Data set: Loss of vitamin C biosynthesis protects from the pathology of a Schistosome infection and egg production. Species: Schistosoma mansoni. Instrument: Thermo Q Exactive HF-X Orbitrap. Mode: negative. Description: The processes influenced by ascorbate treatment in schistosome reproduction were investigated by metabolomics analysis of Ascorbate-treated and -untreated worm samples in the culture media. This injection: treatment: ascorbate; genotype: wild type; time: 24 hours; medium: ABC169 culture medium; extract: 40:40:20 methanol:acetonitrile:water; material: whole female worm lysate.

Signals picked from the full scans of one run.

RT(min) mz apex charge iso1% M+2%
4.14 129.058 9.2e4 - - -
4.16 231.135 4.3e5 1 12 -
4.16 327.114 1.8e5 - - -
4.16 137.066 1.7e5 - - -
4.16 200.031 1.1e5 - - -
4.16 221.093 9.2e4 - - -
4.18 142.051 3.5e5 - - -
4.20 152.035 2.4e5 - - -
4.20 137.006 1.6e5 - - -
4.20 137.039 1.4e5 - - -
4.20 107.036 9.3e4 - - -
4.20 221.067 8.5e4 - - -
4.22 186.114 2.2e5 - - -
4.24 94.981 1.7e6 - - -
4.24 176.039 3.2e5 - - -
4.24 74.025 1.9e5 - - -
4.26 146.025 1.9e5 - - -
4.26 177.023 1.1e5 - - -
4.26 234.934 8.4e4 - - -
4.28 155.002 2.0e6 1 3 -
4.28 73.029 1.8e6 - - -
4.28 112.052 9.0e5 1 6 -
4.28 154.947 3.3e5 - - -
4.28 255.309 1.3e5 - - -
4.28 366.146 1.2e5 - - -
4.28 507.235 1.2e5 - - -
4.28 141.048 1.1e5 - - -
4.28 227.051 9.7e4 - - -
4.30 140.035 1.2e5 - - -
4.30 154.015 9.3e4 - - -
4.32 137.005 1.6e5 - - -
4.32 137.065 1.5e5 - - -
4.32 255.226 1.1e5 - - -
4.34 73.029 1.8e6 1 3 -
4.36 82.954 2.0e6 - - -
4.36 84.951 5.5e5 - - -
4.36 142.998 1.5e5 - - -
4.36 137.039 9.4e4 - - -
4.37 135.971 1.5e6 - - -
4.37 161.045 2.3e5 - - -
4.37 134.865 1.5e5 - - -
4.37 132.057 8.9e4 - - -
4.39 110.976 1.1e6 - - -
4.39 106.041 7.6e5 - - -
4.39 83.025 4.5e5 - - -
4.41 101.025 8.4e5 1 6 -
4.41 103.040 7.2e5 - - -
4.41 181.009 1.1e5 - - -
4.43 151.061 7.8e5 - - -
4.43 227.104 3.7e5 1 13 -
4.43 255.227 1.2e5 - - -
4.45 87.009 2.6e6 - - -
4.45 115.040 1.6e6 - - -
4.45 75.009 4.3e5 - - -
4.45 201.125 3.2e5 1 14 -
4.45 74.025 1.7e5 - - -
4.45 262.955 8.6e4 - - -
4.45 91.030 8.4e4 - - -
4.47 109.041 1.8e5 - - -
4.47 119.060 8.7e4 - - -
4.47 139.004 8.6e4 - - -
4.49 135.971 1.6e6 - - -
4.49 129.019 9.1e5 - - -
4.49 215.006 3.3e5 - - -
4.49 142.998 2.9e5 - - -
4.49 132.868 2.7e5 - - -
4.49 208.986 1.9e5 - - -
4.51 73.029 1.9e6 - - -
4.51 110.025 2.3e5 - - -
4.51 144.067 1.2e5 - - -
4.51 303.084 1.1e5 - - -
4.51 203.073 1.0e5 - - -
4.51 306.058 8.5e4 - - -
4.53 135.031 1.5e6 - - -
4.53 243.062 1.4e6 1 9 -
4.53 279.039 2.1e5 - - -
4.53 74.025 1.4e5 - - -
4.53 94.030 1.1e5 - - -
4.53 200.002 9.4e4 - - -
4.53 255.226 9.1e4 - - -
4.53 211.056 9.0e4 - - -
4.55 101.061 2.1e6 - - -
4.55 122.025 6.1e5 - - -
4.55 232.033 1.5e5 - - -
4.64 233.017 3.4e5 - - -
4.64 169.012 3.3e5 - - -
4.64 142.998 2.9e5 - - -
4.64 235.014 1.1e5 - - -
4.64 197.007 1.1e5 - - -
4.64 267.046 9.4e4 - - -
4.66 115.040 1.9e6 1 5 -
4.68 135.045 1.6e6 - - -
4.68 135.031 1.5e6 - - -
4.68 369.083 1.1e5 - - -
4.70 255.237 3.3e5 - - -
4.74 217.119 1.2e6 1 9 -
4.74 74.025 1.8e5 - - -
4.74 119.011 1.4e5 - - -
4.74 92.011 1.0e5 - - -
4.76 135.031 1.3e6 1 7 -
4.76 106.041 7.2e5 - - -
4.76 268.150 9.2e4 - - -
4.78 128.036 1.9e6 - - -
4.78 164.072 1.5e6 - - -
4.80 121.031 5.4e5 - - -
4.80 92.975 4.1e5 - - -
4.80 232.975 3.3e5 - - -
4.80 226.997 2.4e5 - - -
4.80 74.025 1.7e5 - - -
4.80 94.972 1.6e5 - - -
4.82 135.045 2.0e6 - - -
4.82 155.002 1.8e6 - - -
4.82 267.146 7.4e5 - - -
4.82 124.040 5.7e5 1 9 -
4.82 120.038 3.7e5 - - -
4.82 223.020 1.6e5 - - -
4.82 105.019 1.2e5 - - -
4.82 126.031 1.1e5 - - -
4.83 101.061 2.2e6 - - -
4.83 71.014 4.7e5 - - -
4.83 115.004 4.2e5 - - -
4.83 158.989 2.0e5 - - -
4.83 840.577 1.8e5 1 50 -
4.83 140.986 1.7e5 - - -
4.83 311.169 1.4e5 - - -
4.83 818.592 1.2e5 - - -
4.83 190.036 1.0e5 - - -
4.83 197.040 1.0e5 - - -
4.83 205.065 9.0e4 - - -
4.83 141.020 8.4e4 - - -
4.85 133.051 1.2e6 - - -
4.85 132.012 9.5e5 - - -
4.87 187.109 1.2e6 1 8 -
4.87 195.033 9.1e5 - - -
4.87 169.098 5.9e5 1 7 -
4.87 164.111 1.2e5 - - -
4.87 312.049 9.5e4 - - -
4.89 147.045 4.9e5 - - -
4.89 258.146 2.8e5 - - -
4.89 225.088 1.7e5 - - -
4.89 196.056 1.6e5 - - -
4.89 252.088 8.9e4 - - -
4.89 103.022 8.6e4 - - -
4.91 87.009 2.2e6 - - -
4.93 148.015 2.3e6 - - -
4.93 101.061 2.1e6 - - -
4.93 133.051 2.0e6 - - -
4.93 160.062 1.6e6 - - -
4.93 132.012 1.6e6 1 4 -
4.93 142.998 1.3e6 - - -
4.93 246.075 7.5e5 1 10 -
4.93 179.029 7.3e5 - - -
4.93 344.108 6.2e5 - - -
4.93 249.049 5.0e5 - - -
4.93 173.009 4.4e5 - - -
4.93 338.088 4.3e5 - - -
4.93 164.110 4.1e5 - - -
4.93 164.067 3.3e5 - - -
4.93 262.049 3.1e5 - - -
4.93 119.037 2.7e5 - - -
4.93 362.119 2.2e5 - - -
4.93 306.077 2.2e5 - - -
4.93 117.001 2.2e5 - - -
4.93 260.060 1.9e5 - - -
4.93 204.064 1.8e5 - - -
4.93 361.135 1.7e5 - - -
4.93 356.099 1.5e5 - - -
4.93 298.943 1.4e5 - - -
4.93 351.133 1.4e5 - - -
4.93 235.073 1.2e5 - - -
4.93 112.988 1.2e5 - - -
4.93 126.905 1.2e5 - - -
4.93 163.061 1.2e5 - - -
4.93 134.866 1.2e5 - - -
4.93 141.014 1.2e5 - - -
4.93 177.040 1.1e5 - - -
4.93 175.061 1.1e5 - - -
4.93 120.996 1.1e5 - - -
4.93 355.115 1.0e5 - - -
4.93 224.068 8.7e4 - - -
4.93 259.073 8.7e4 - - -
4.93 196.065 8.6e4 - - -
4.93 174.056 8.4e4 - - -
4.93 186.077 8.3e4 - - -
4.99 147.045 1.2e6 1 11 -
4.99 660.384 8.9e4 - - -
5.01 281.151 3.2e5 - - -
5.01 244.130 2.5e5 - - -
5.01 253.093 1.9e5 - - -
5.01 265.023 1.2e5 - - -
5.01 306.083 9.0e4 - - -
5.01 222.952 8.5e4 - - -
5.03 130.060 2.1e5 - - -
5.04 164.032 3.2e5 1 11 -
5.06 255.225 1.4e5 - - -
5.06 241.022 1.1e5 - - -
5.06 259.032 9.1e4 - - -
5.08 106.041 1.5e6 - - -
5.08 242.025 1.5e6 - - -
5.08 260.036 1.3e6 - - -
